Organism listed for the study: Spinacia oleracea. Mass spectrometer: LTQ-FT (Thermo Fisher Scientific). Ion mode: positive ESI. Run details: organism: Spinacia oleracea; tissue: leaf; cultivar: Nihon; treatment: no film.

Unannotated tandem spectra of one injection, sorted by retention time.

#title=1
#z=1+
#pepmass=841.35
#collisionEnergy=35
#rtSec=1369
m/e | INTENSITY
--- | ---
315.23 | 4
337.22 | 2
401.18 | 5
464.20 | 13
490.19 | 11
522.15 | 8
603.23 | 6
611.06 | 5
626.24 | 27
629.14 | 11
634.13 | 3
643.19 | 5
647.15 | 60
652.15 | 43
669.92 | 8
679.15 | 29
684.15 | 33
765.13 | 2
773.29 | 2
791.23 | 12
805.07 | 2
809.09 | 100

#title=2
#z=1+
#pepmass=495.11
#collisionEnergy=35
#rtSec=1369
m/e | INTENSITY
--- | ---
333.07 | 100

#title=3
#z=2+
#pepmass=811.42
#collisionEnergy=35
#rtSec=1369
m/e | INTENSITY
--- | ---
308.20 | 4
538.19 | 2
666.08 | 23
666.91 | 4
671.53 | 3
680.04 | 71
680.94 | 10
722.61 | 18
723.55 | 3
727.33 | 3
728.10 | 4
736.54 | 100
737.37 | 19
780.26 | 2
787.79 | 7
788.50 | 10
793.08 | 8
793.90 | 4
994.36 | 5
995.40 | 2
1065.34 | 10
1066.42 | 6
1164.45 | 20
1165.40 | 15
1166.47 | 3
1221.44 | 8
1222.50 | 8
1223.50 | 3

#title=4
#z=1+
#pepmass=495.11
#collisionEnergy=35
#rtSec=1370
m/e | INTENSITY
--- | ---
333.04 | 100

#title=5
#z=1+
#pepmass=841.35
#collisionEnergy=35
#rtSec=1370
m/e | INTENSITY
--- | ---
299.26 | 2
315.14 | 3
337.19 | 3
401.13 | 6
464.21 | 10
490.20 | 10
508.03 | 3
522.21 | 7
603.20 | 6
611.10 | 6
626.19 | 29
629.23 | 11
643.12 | 4
647.21 | 60
652.13 | 43
669.92 | 6
679.18 | 26
684.08 | 28
791.16 | 13
809.18 | 100
823.16 | 2

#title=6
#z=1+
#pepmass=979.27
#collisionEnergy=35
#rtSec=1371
m/e | INTENSITY
--- | ---
331.28 | 17
339.23 | 29
347.28 | 24
389.41 | 42
413.17 | 9
479.24 | 67
481.08 | 14
483.03 | 19
518.34 | 20
522.95 | 30
647.20 | 10
650.08 | 41
681.65 | 25
684.26 | 19
758.40 | 21
770.64 | 38
799.12 | 10
842.21 | 100
846.29 | 9
852.93 | 18
918.41 | 63
949.53 | 23
953.39 | 52

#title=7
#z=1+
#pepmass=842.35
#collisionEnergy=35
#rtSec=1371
m/e | INTENSITY
--- | ---
401.14 | 5
464.26 | 8
465.08 | 5
490.12 | 9
491.14 | 5
522.03 | 3
523.07 | 7
604.16 | 5
611.18 | 3
612.25 | 3
626.16 | 12
627.21 | 24
629.31 | 5
630.29 | 6
643.05 | 4
647.15 | 26
648.21 | 51
652.15 | 23
653.22 | 38
670.94 | 5
679.10 | 12
680.18 | 19
684.14 | 11
685.12 | 34
791.45 | 4
792.28 | 11
809.28 | 26
810.27 | 100

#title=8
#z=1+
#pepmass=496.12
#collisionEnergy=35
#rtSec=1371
m/e | INTENSITY
--- | ---
333.04 | 100
334.04 | 34

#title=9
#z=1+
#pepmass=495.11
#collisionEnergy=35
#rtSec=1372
m/e | INTENSITY
--- | ---
333.08 | 100

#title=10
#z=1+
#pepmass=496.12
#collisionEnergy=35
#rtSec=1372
m/e | INTENSITY
--- | ---
333.07 | 100
334.12 | 53

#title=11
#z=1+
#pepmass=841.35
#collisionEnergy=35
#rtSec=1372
m/e | INTENSITY
--- | ---
315.12 | 4
337.05 | 2
401.20 | 6
464.17 | 12
490.19 | 11
522.20 | 8
603.19 | 5
611.25 | 6
626.26 | 27
629.22 | 11
643.09 | 5
647.14 | 60
652.18 | 39
670.09 | 7
679.17 | 26
684.09 | 28
773.24 | 2
791.22 | 13
805.08 | 2
809.16 | 100

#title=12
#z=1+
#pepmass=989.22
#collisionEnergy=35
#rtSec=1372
m/e | INTENSITY
--- | ---
361.11 | 4
407.84 | 12
545.46 | 12
570.36 | 8
663.88 | 15
676.73 | 41
701.30 | 7
709.54 | 10
755.26 | 19
823.25 | 45
841.46 | 7
846.65 | 36
849.76 | 11
856.06 | 27
874.73 | 13
892.52 | 5
916.12 | 9
927.41 | 37
931.32 | 100
933.56 | 15

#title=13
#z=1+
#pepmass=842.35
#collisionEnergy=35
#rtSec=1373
m/e | INTENSITY
--- | ---
315.13 | 5
401.11 | 6
464.13 | 11
465.19 | 5
490.21 | 12
491.16 | 3
522.14 | 9
523.22 | 4
603.17 | 6
611.15 | 5
626.22 | 33
627.26 | 10
629.16 | 10
630.15 | 4
643.14 | 6
647.16 | 61
648.25 | 22
652.14 | 45
653.17 | 15
670.05 | 7
679.10 | 32
680.09 | 11
684.12 | 35
685.15 | 13
791.19 | 12
792.20 | 7
809.10 | 100
810.14 | 46

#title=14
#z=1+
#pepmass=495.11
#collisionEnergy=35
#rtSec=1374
m/e | INTENSITY
--- | ---
333.07 | 100

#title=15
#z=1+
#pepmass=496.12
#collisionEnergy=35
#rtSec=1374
m/e | INTENSITY
--- | ---
333.10 | 100
334.17 | 5

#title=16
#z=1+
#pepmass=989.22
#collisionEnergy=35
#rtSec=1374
m/e | INTENSITY
--- | ---
336.83 | 11
408.05 | 28
480.19 | 24
503.22 | 24
622.13 | 48
637.37 | 22
643.58 | 16
665.04 | 6
673.55 | 11
674.15 | 38
693.87 | 50
702.33 | 49
705.35 | 21
806.05 | 31
829.78 | 51
855.39 | 14
856.59 | 32
914.65 | 45
927.26 | 34
928.13 | 32
953.16 | 34
956.56 | 83
957.29 | 13
962.52 | 100

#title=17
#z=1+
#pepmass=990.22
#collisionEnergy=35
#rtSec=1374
m/e | INTENSITY
--- | ---
367.41 | 20
617.05 | 14
632.50 | 36
651.06 | 29
654.75 | 60
668.39 | 13
686.18 | 23
755.52 | 19
806.35 | 67
809.91 | 24
818.33 | 30
831.85 | 14
832.76 | 100
837.43 | 21
849.23 | 42
858.21 | 20
859.80 | 28
882.54 | 17
933.80 | 71
953.46 | 82

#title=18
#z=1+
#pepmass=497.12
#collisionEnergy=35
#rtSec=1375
m/e | INTENSITY
--- | ---
333.02 | 42
334.04 | 40
335.04 | 100

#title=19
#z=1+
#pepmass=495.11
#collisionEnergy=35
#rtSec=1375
m/e | INTENSITY
--- | ---
333.07 | 100

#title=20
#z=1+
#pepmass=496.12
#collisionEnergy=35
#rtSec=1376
m/e | INTENSITY
--- | ---
333.10 | 100
334.10 | 9

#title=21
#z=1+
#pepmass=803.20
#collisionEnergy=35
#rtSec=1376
m/e | INTENSITY
--- | ---
291.22 | 2
309.09 | 34
318.07 | 13
333.05 | 100
375.08 | 3
495.10 | 8
641.21 | 3
672.74 | 3
729.65 | 3

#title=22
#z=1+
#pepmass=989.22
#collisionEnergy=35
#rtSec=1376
m/e | INTENSITY
--- | ---
528.19 | 25
584.37 | 36
597.50 | 29
647.04 | 38
663.04 | 15
675.51 | 27
676.42 | 100
694.18 | 69
753.68 | 19
784.17 | 25
793.06 | 47
802.49 | 43
820.74 | 19
826.72 | 18
827.33 | 43
834.13 | 55
849.53 | 15
850.24 | 25
855.24 | 23
856.12 | 75
858.27 | 20
862.28 | 18
872.25 | 20
893.26 | 19
904.94 | 94
913.25 | 15
917.25 | 19
971.30 | 65

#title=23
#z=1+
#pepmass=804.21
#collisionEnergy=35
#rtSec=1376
m/e | INTENSITY
--- | ---
291.04 | 6
309.09 | 32
310.20 | 14
318.09 | 23
319.13 | 5
333.10 | 100
334.16 | 25
375.03 | 7
438.50 | 3
447.47 | 4
494.92 | 11
565.47 | 3
641.14 | 9
641.99 | 4
659.42 | 10
670.42 | 4
672.89 | 20
716.06 | 17
729.36 | 27
741.39 | 6
744.31 | 5
752.92 | 3
757.26 | 9
772.41 | 3
781.08 | 6
785.80 | 3
786.45 | 3
787.89 | 4

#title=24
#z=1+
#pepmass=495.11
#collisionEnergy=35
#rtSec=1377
m/e | INTENSITY
--- | ---
333.05 | 100

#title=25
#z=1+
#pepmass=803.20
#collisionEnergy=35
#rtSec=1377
m/e | INTENSITY
--- | ---
273.06 | 2
308.99 | 25
317.33 | 6
318.17 | 18
333.13 | 100
375.21 | 4
495.13 | 20
520.91 | 3
622.94 | 2
640.91 | 2
672.82 | 5
680.53 | 3
729.27 | 9
729.96 | 3
736.72 | 8
756.53 | 3

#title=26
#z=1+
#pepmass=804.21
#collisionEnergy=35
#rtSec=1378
m/e | INTENSITY
--- | ---
291.18 | 3
309.08 | 50
317.18 | 3
318.11 | 15
333.06 | 100
375.19 | 6
470.87 | 3
495.04 | 11
496.19 | 3
659.01 | 2
673.16 | 3
729.31 | 3
729.99 | 8
785.63 | 3

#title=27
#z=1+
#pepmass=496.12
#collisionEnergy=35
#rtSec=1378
m/e | INTENSITY
--- | ---
333.09 | 60
334.07 | 100
451.26 | 9

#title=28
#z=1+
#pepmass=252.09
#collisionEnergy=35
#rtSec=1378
m/e | INTENSITY
--- | ---
206.11 | 100
233.95 | 93

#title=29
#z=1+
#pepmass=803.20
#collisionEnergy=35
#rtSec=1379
m/e | INTENSITY
--- | ---
291.25 | 4
309.09 | 29
317.98 | 18
333.11 | 100
476.98 | 5
495.19 | 14
672.74 | 4
723.47 | 2

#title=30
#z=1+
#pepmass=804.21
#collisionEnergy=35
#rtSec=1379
m/e | INTENSITY
--- | ---
291.12 | 6
309.13 | 35
318.22 | 19
333.07 | 100
334.11 | 5
375.11 | 3
471.02 | 2
495.08 | 13
673.10 | 3
673.80 | 2
729.63 | 9
769.79 | 3
789.54 | 3
